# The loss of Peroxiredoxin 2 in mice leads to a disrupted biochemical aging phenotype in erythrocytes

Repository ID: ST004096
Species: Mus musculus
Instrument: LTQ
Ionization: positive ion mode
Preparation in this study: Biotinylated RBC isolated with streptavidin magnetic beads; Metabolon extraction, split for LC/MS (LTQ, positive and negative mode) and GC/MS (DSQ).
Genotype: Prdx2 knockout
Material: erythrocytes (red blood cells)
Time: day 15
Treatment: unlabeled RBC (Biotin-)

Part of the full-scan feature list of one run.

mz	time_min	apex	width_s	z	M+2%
857.9	6.25	3.3e4	3	-	-
219.0	6.25	3.3e4	9	-	-
424.1	6.25	3.2e4	4	-	-
834.8	6.25	3.0e4	7	-	-
503.2	6.25	2.7e4	5	-	-
892.6	6.25	2.2e4	3	-	-
301.1	6.25	2.1e4	9	-	-
529.2	6.25	2.1e4	6	-	-
552.4	6.25	2.1e4	5	-	-
404.1	6.25	1.9e4	7	-	-
534.3	6.25	1.9e4	4	-	-
740.1	6.25	1.8e4	6	-	-
928.1	6.25	1.8e4	3	-	-
469.3	6.25	1.7e4	3	-	-
553.7	6.25	1.7e4	2	-	-
890.7	6.25	1.6e4	3	-	-
849.5	6.25	1.6e4	4	-	-
314.1	6.25	1.4e4	4	-	-
371.3	6.25	1.1e4	5	-	-
373.3	6.25	1.0e4	11	-	-
978.4	6.25	9.7e3	3	-	-
710.9	6.25	9.3e3	7	-	-
792.5	6.25	7.0e4	4	1	-
825.5	6.25	6.4e4	5	-	-
467.6	6.25	3.4e4	1	-	-
432.5	6.25	3.3e4	6	-	-
739.4	6.25	3.3e4	5	-	-
658.2	6.25	3.0e4	4	-	-
834.4	6.25	2.7e4	7	-	-
235.0	6.25	2.5e4	19	-	-
749.4	6.25	2.5e4	3	-	-
531.3	6.25	2.4e4	4	-	-
445.4	6.25	2.3e4	4	-	-
520.3	6.25	2.2e4	6	1	-
398.4	6.25	1.9e4	5	-	-
760.5	6.25	1.9e4	3	-	-
530.2	6.25	1.6e4	5	-	-
237.1	6.25	1.5e4	9	-	-
610.1	6.25	1.5e4	6	-	-
514.3	6.25	1.3e4	6	-	-
540.9	6.25	1.3e4	3	-	-
501.2	6.25	1.2e4	7	-	-
776.5	6.25	9.9e3	4	-	-
218.1	6.26	3.8e4	19	-	-
876.5	6.26	3.6e4	2	-	-
780.5	6.26	3.3e4	4	1	-
484.2	6.26	3.2e4	6	-	-
225.0	6.26	2.7e4	30	-	-
269.2	6.26	2.3e4	15	-	-
284.1	6.26	2.2e4	11	-	-
386.4	6.26	2.1e4	8	-	-
343.4	6.26	2.1e4	3	-	-
814.8	6.26	2.0e4	5	-	-
551.9	6.26	1.8e4	4	-	-
887.4	6.26	1.7e4	3	-	-
872.1	6.26	1.6e4	3	-	-
496.1	6.26	1.6e4	3	-	-
873.2	6.26	1.5e4	3	-	-
663.9	6.26	1.4e4	3	-	-
907.5	6.26	1.3e4	4	-	-
923.5	6.26	1.3e4	5	-	-
767.2	6.26	1.3e4	2	-	-
374.3	6.26	1.2e4	7	-	-
684.1	6.26	1.2e4	5	-	-
900.6	6.26	1.2e4	2	-	-
515.1	6.26	1.2e4	3	-	-
548.5	6.26	1.2e4	4	-	-
524.3	6.26	1.1e4	6	-	-
163.1	6.27	6.1e4	31	-	-
824.8	6.27	4.4e4	5	-	-
100.2	6.27	4.3e4	36	-	-
304.0	6.27	3.8e4	17	-	-
294.0	6.27	3.2e4	9	-	-
875.6	6.27	2.9e4	4	-	-
742.5	6.27	2.9e4	4	1	-
431.4	6.27	2.9e4	5	-	-
312.4	6.27	2.8e4	4	-	-
384.3	6.27	2.6e4	9	-	-
750.4	6.27	2.5e4	5	1	-
336.2	6.27	2.2e4	4	-	-
910.6	6.27	2.1e4	10	-	-
344.1	6.27	2.0e4	2	-	-
345.1	6.27	1.9e4	4	-	-
777.2	6.27	1.7e4	2	-	-
768.4	6.27	1.7e4	2	-	-
291.0	6.27	1.5e4	9	-	-
502.1	6.27	1.5e4	10	-	-
375.1	6.27	1.4e4	8	-	-
535.3	6.27	1.2e4	6	-	-
352.1	6.27	1.2e4	4	-	-
551.3	6.27	9.2e3	4	-	-
829.6	6.27	7.1e4	4	-	-
477.9	6.27	7.0e4	5	1	-
828.9	6.27	5.0e4	2	-	-
442.4	6.27	4.0e4	4	-	-
698.1	6.27	3.0e4	2	-	-
319.9	6.27	2.5e4	5	-	-
425.2	6.27	2.1e4	3	-	-
718.5	6.27	2.0e4	3	1	-
885.2	6.27	1.9e4	4	-	-
914.4	6.27	1.7e4	4	-	-
266.1	6.27	1.7e4	9	-	-
889.6	6.27	1.6e4	7	-	-
449.2	6.27	1.5e4	7	-	-
759.5	6.27	1.4e4	4	-	-
506.2	6.27	1.3e4	3	-	-
357.2	6.27	1.2e4	6	-	-
729.7	6.27	1.2e4	3	-	-
363.1	6.27	1.1e4	17	-	-
826.6	6.28	4.8e4	1	-	-
318.7	6.28	4.4e4	7	-	-
212.1	6.28	4.0e4	29	-	-
323.6	6.28	3.9e4	3	-	-
519.1	6.28	3.1e4	4	-	-
255.2	6.28	2.7e4	12	-	-
281.1	6.28	2.2e4	4	-	-
903.2	6.28	2.1e4	2	1	-
504.8	6.28	2.0e4	2	-	-
451.2	6.28	1.9e4	7	-	-
704.1	6.28	1.8e4	3	-	-
700.0	6.28	1.6e4	2	-	-
365.2	6.28	1.6e4	4	-	-
821.7	6.28	1.6e4	3	-	-
864.1	6.28	1.4e4	4	-	-
459.1	6.28	1.2e4	4	-	-
507.9	6.28	1.2e4	3	-	-
634.4	6.28	9.8e3	4	-	-
299.0	6.29	2.9e4	13	-	-
427.2	6.29	2.6e4	11	-	-
271.1	6.29	2.4e4	11	-	-
287.1	6.29	2.2e4	15	-	-
333.8	6.29	2.2e4	9	-	-
415.3	6.29	2.0e4	9	-	-
249.1	6.29	1.9e4	12	-	-
805.7	6.29	1.8e4	6	-	-
265.1	6.29	1.6e4	31	-	-
372.3	6.29	1.5e4	7	-	-
850.2	6.29	1.2e4	3	-	-
453.9	6.29	2.9e4	3	1	-
526.1	6.29	1.5e4	2	-	-
548.2	6.29	1.3e4	2	-	-
326.6	6.30	5.3e4	5	-	-
322.7	6.30	3.3e4	3	-	-
320.8	6.30	3.2e4	7	-	-
318.0	6.30	2.9e4	6	-	-
251.1	6.30	2.3e4	28	-	-
242.1	6.30	2.1e4	15	-	-
158.2	6.30	2.1e4	26	-	-
321.7	6.30	2.0e4	5	-	-
221.0	6.30	2.0e4	5	-	-
289.0	6.30	2.0e4	10	-	-
408.9	6.30	1.9e4	5	-	-
282.1	6.30	1.7e4	17	-	-
476.1	6.30	1.2e4	5	-	-
277.1	6.30	1.1e4	5	-	-
463.1	6.30	1.0e4	4	-	-
313.0	6.31	2.8e4	14	-	-
257.1	6.31	2.4e4	17	-	-
305.7	6.31	2.3e4	10	-	-
222.2	6.31	2.3e4	11	-	-
417.3	6.31	2.3e4	8	-	-
243.1	6.31	1.9e4	14	-	-
406.3	6.31	1.7e4	5	-	-
340.6	6.31	1.7e4	4	-	-
275.0	6.31	1.6e4	5	-	-
416.4	6.31	1.3e4	8	-	-
358.1	6.31	1.2e4	5	-	-
452.8	6.31	1.0e4	1	-	-
347.1	6.31	9.5e3	6	-	-
337.8	6.31	3.2e4	3	-	-
220.0	6.31	2.9e4	14	-	-
297.1	6.31	2.6e4	25	-	-
231.0	6.31	2.3e4	9	-	-
315.1	6.31	2.0e4	5	-	-
183.1	6.32	4.2e4	32	-	-
229.1	6.32	3.8e4	7	-	-
336.1	6.32	3.6e4	2	-	-
293.0	6.32	2.2e4	7	-	-
290.1	6.32	2.2e4	4	-	-
292.1	6.32	2.0e4	7	-	-
364.5	6.32	1.4e4	3	-	-
366.6	6.32	1.3e4	3	-	-
421.4	6.32	1.2e4	3	-	-
171.2	6.33	4.6e4	41	-	-
245.1	6.33	3.3e4	7	-	-
339.2	6.33	2.0e4	18	-	-
285.1	6.33	1.9e4	8	-	-
258.1	6.33	1.7e4	12	-	-
263.1	6.33	1.7e4	16	-	-
128.2	6.33	1.5e4	28	-	-
606.1	6.33	1.1e4	4	-	-
325.3	6.33	4.8e4	10	-	-
207.1	6.33	3.2e4	5	-	-
232.1	6.33	2.7e4	13	-	-
286.0	6.33	2.3e4	7	-	-
283.1	6.33	2.2e4	8	-	-
272.1	6.33	2.1e4	20	-	-
311.0	6.33	1.8e4	9	-	-
267.1	6.33	1.4e4	19	-	-
185.1	6.34	6.8e4	21	-	-
